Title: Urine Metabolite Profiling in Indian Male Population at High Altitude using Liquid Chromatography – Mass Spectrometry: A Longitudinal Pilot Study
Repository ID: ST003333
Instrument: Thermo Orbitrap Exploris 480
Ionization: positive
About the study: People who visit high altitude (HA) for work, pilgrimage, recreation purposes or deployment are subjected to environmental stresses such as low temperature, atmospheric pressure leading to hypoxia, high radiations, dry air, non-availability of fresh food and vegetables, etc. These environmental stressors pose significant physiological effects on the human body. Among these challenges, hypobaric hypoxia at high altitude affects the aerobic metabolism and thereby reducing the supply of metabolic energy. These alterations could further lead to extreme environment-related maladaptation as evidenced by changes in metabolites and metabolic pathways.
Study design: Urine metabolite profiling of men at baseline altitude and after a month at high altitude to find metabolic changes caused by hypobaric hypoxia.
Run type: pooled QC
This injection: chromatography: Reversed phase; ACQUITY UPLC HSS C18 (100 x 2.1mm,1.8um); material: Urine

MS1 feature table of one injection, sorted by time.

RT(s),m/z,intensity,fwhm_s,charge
347,433.182,8.7e6,7,1
347,466.229,6.6e6,5,-
347,223.097,5.6e6,5,-
347,195.113,5.1e6,5,-
347,352.160,3.8e6,5,-
347,276.144,3.8e6,5,-
347,264.090,3.8e6,4,-
347,439.219,3.4e6,4,-
347,461.141,2.9e6,6,-
347,250.111,2.7e6,8,-
347,281.100,2.5e6,8,-
348,296.149,1.0e7,6,1
348,230.150,4.1e6,5,-
348,255.134,3.8e6,6,-
348,262.147,3.7e6,5,-
348,434.202,2.8e6,6,-
348,191.143,2.7e6,9,-
348,421.190,2.6e6,14,-
349,130.050,2.2e7,6,1
349,228.123,1.5e7,6,1
349,267.132,1.5e7,6,1
349,129.066,1.4e7,5,-
349,227.139,8.1e6,5,-
349,350.087,7.7e6,6,-
349,147.076,6.4e6,6,-
349,403.160,3.3e6,8,-
350,388.161,1.5e7,5,-
350,460.239,1.2e7,5,-
350,197.117,9.7e6,6,-
350,380.192,7.8e6,5,1
350,390.176,5.5e6,10,1
350,404.156,5.2e6,5,-
350,431.166,3.9e6,6,-
350,200.128,3.7e6,5,-
350,264.127,3.3e6,6,-
350,360.192,3.1e6,5,-
350,362.127,2.7e6,6,-
351,318.228,1.6e7,5,1
351,374.200,1.1e7,5,-
351,464.249,8.0e6,6,1
